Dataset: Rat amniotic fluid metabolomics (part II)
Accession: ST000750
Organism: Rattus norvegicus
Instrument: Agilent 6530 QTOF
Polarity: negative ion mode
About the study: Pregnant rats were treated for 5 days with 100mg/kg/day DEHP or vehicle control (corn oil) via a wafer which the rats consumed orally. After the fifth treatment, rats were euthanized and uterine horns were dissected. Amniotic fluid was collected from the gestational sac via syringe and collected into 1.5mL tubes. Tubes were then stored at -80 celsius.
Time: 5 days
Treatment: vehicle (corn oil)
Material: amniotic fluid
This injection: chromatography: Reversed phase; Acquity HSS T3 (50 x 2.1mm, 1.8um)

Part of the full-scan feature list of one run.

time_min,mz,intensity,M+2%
18.61,531.309,2.6e3,34
18.62,541.338,4.0e3,-
18.62,136.893,1.1e3,-
18.63,257.819,2.0e3,-
18.63,221.843,1.3e3,-
18.64,395.243,1.9e3,-
18.65,431.219,2.2e3,35
18.65,283.112,1.7e3,-
18.67,134.883,2.0e3,-
18.67,152.979,1.4e3,-
18.68,235.924,9.9e2,-
18.69,967.010,1.3e3,-
18.69,178.964,1.1e3,-
18.71,175.959,1.3e3,-
18.72,209.834,9.9e2,-
18.72,207.936,9.8e2,-
18.72,294.884,9.7e2,-
18.75,269.840,1.3e3,-
18.75,132.943,8.9e2,-
18.76,267.850,1.2e3,-
18.76,368.890,8.9e2,-
18.77,146.934,1.2e3,-
18.77,229.876,1.0e3,-
18.77,291.162,1.0e3,-
18.80,134.865,2.0e3,-
18.81,349.166,3.0e3,-
18.81,393.226,1.3e3,-
18.82,393.231,1.4e3,-
18.83,225.066,1.1e3,-
18.83,230.955,9.1e2,-
18.83,235.926,9.0e2,-
18.85,322.216,1.2e3,-
18.85,211.917,1.1e3,-
18.86,232.915,2.2e3,-
18.86,440.888,1.3e3,-
18.87,92.928,1.2e3,-
18.87,300.217,1.1e3,-
18.88,205.840,2.4e3,-
18.88,957.971,1.2e3,-
18.90,271.834,1.0e3,-
18.91,136.890,1.1e3,-
18.92,609.326,1.8e3,-
18.93,316.947,9.0e2,-
18.94,627.284,2.8e3,15
18.94,599.298,9.5e2,-
18.95,281.864,1.1e3,-
18.96,229.181,1.1e3,-
18.96,132.942,9.0e2,-
18.96,219.847,1.6e3,-
18.97,464.303,1.8e3,-
18.97,154.991,1.0e3,-
18.97,293.175,1.0e3,-
18.98,209.834,9.2e2,-
18.99,215.869,1.8e3,-
19.01,300.902,1.3e3,-
19.02,267.847,1.0e3,-
19.04,134.892,1.9e3,-
19.04,211.918,1.1e3,-
19.05,255.822,1.7e3,-
19.06,134.864,1.9e3,-
19.06,281.863,1.1e3,-
19.06,154.973,1.1e3,-
19.07,387.287,9.5e2,-
19.09,207.935,1.1e3,-
19.11,271.834,9.9e2,-
19.12,224.062,2.4e3,-
19.12,267.851,1.2e3,-
19.13,235.858,1.1e3,-
19.15,238.931,1.1e3,-
19.15,235.925,8.8e2,-
19.16,265.851,1.7e3,-
19.16,279.869,1.1e3,-
19.16,136.892,1.2e3,-
19.18,146.934,1.4e3,-
19.18,267.848,1.2e3,-
19.18,273.171,1.1e3,-
19.19,187.875,1.3e3,-
19.20,211.917,9.8e2,-
19.21,132.944,1.0e3,-
19.21,217.868,9.9e2,-
19.23,132.939,1.0e3,-
19.24,235.923,9.7e2,-
19.25,207.934,1.3e3,-
19.26,207.836,2.2e3,-
19.26,136.893,1.1e3,-
19.29,229.180,1.4e3,-
19.29,239.904,9.6e2,-
19.31,282.099,2.3e3,-
19.34,136.890,1.4e3,-
19.34,207.930,1.1e3,-
19.35,219.847,1.5e3,-
19.35,269.839,1.2e3,-
19.36,523.327,1.1e3,-
19.36,136.894,1.3e3,-
19.39,235.860,1.0e3,-
19.40,300.904,1.0e3,-
19.41,233.864,1.3e3,-
19.41,201.889,1.5e3,-
19.42,129.972,1.0e3,-
19.43,556.323,1.5e3,-
19.43,172.867,9.3e2,-
19.44,134.864,1.9e3,-
19.44,121.905,9.5e2,-
19.45,134.892,2.8e3,-
19.45,136.862,9.5e2,-
19.46,160.842,2.2e3,-
19.46,203.885,1.0e3,-
19.46,215.164,9.0e2,-
19.49,232.918,1.8e3,-
19.51,225.065,1.2e3,-
19.51,136.891,1.1e3,-
19.51,288.623,9.5e2,-
19.52,243.196,1.5e3,-
19.54,515.515,1.1e3,-
19.54,542.329,9.2e2,-
19.55,134.883,2.3e3,-
19.55,995.659,2.1e3,50
19.55,281.864,1.1e3,-
19.56,265.852,1.5e3,-
19.56,154.974,1.2e3,-
19.57,136.895,1.2e3,-
19.58,207.931,1.1e3,-
19.59,134.864,2.3e3,-
19.59,269.840,1.3e3,-
19.59,217.866,1.2e3,-
19.60,329.850,9.9e2,-
19.61,235.858,1.1e3,-
19.61,132.939,1.1e3,-
19.61,230.956,8.9e2,-
19.66,523.327,3.4e3,-
19.66,513.299,1.5e3,-
19.66,267.849,1.1e3,-
19.66,498.926,9.7e2,-
19.66,361.203,9.3e2,-
19.66,221.841,1.3e3,-
19.68,279.867,1.6e3,-
19.68,211.918,1.1e3,-
19.70,154.990,1.0e3,-
19.71,134.886,2.6e3,-
19.71,235.924,9.1e2,-
19.74,275.164,9.0e2,-
19.75,271.835,1.0e3,-
19.76,178.958,9.0e2,-
19.76,136.894,1.3e3,-
19.76,288.621,1.1e3,-
19.76,231.930,8.9e2,-
19.76,234.911,8.8e2,-
19.77,378.918,1.8e3,-
19.77,368.889,1.0e3,-
19.78,238.077,1.3e3,-
19.80,269.841,1.2e3,-
19.80,192.928,1.2e3,-
19.80,279.615,9.4e2,-
19.80,267.852,9.1e2,-
19.81,207.929,1.0e3,-
19.81,281.126,9.1e2,-
19.82,219.850,1.2e3,-
19.83,345.169,1.5e3,-
19.83,300.902,1.4e3,-
19.83,154.989,9.2e2,-
19.84,407.137,1.2e3,-
19.86,136.862,9.5e2,-
19.87,542.333,1.8e3,-
19.87,300.067,1.5e3,-
19.87,301.097,1.4e3,-
19.87,132.940,1.3e3,-
19.87,271.065,9.1e2,-
19.88,611.288,2.5e3,23
19.88,651.484,1.7e3,-
19.88,301.094,1.6e3,-
19.88,171.139,1.0e3,-
19.88,591.316,9.5e2,-
19.88,640.181,9.5e2,-
19.88,593.331,9.1e2,-
19.89,604.203,2.9e3,60
19.89,624.260,1.8e3,16
19.89,614.231,1.5e3,42
19.90,642.179,1.0e3,-
19.91,591.321,9.2e2,-
19.94,446.904,9.1e2,-
19.94,244.970,9.0e2,-
19.96,154.987,1.2e3,-
19.97,134.892,2.7e3,-
19.97,235.856,1.2e3,-
19.97,234.911,1.0e3,-
19.97,217.866,9.2e2,-
19.99,136.892,1.4e3,-
20.03,134.864,1.9e3,-
20.04,207.933,1.2e3,-
20.04,329.850,1.1e3,-
20.05,377.271,9.8e2,-
20.05,154.984,9.7e2,-
20.05,244.970,8.9e2,-
20.06,154.990,1.2e3,-
20.06,211.917,1.2e3,-
20.07,443.169,1.1e3,-
20.08,247.170,1.6e3,-
20.09,280.622,2.1e3,-
20.09,277.150,1.9e3,-
20.09,293.176,1.4e3,-
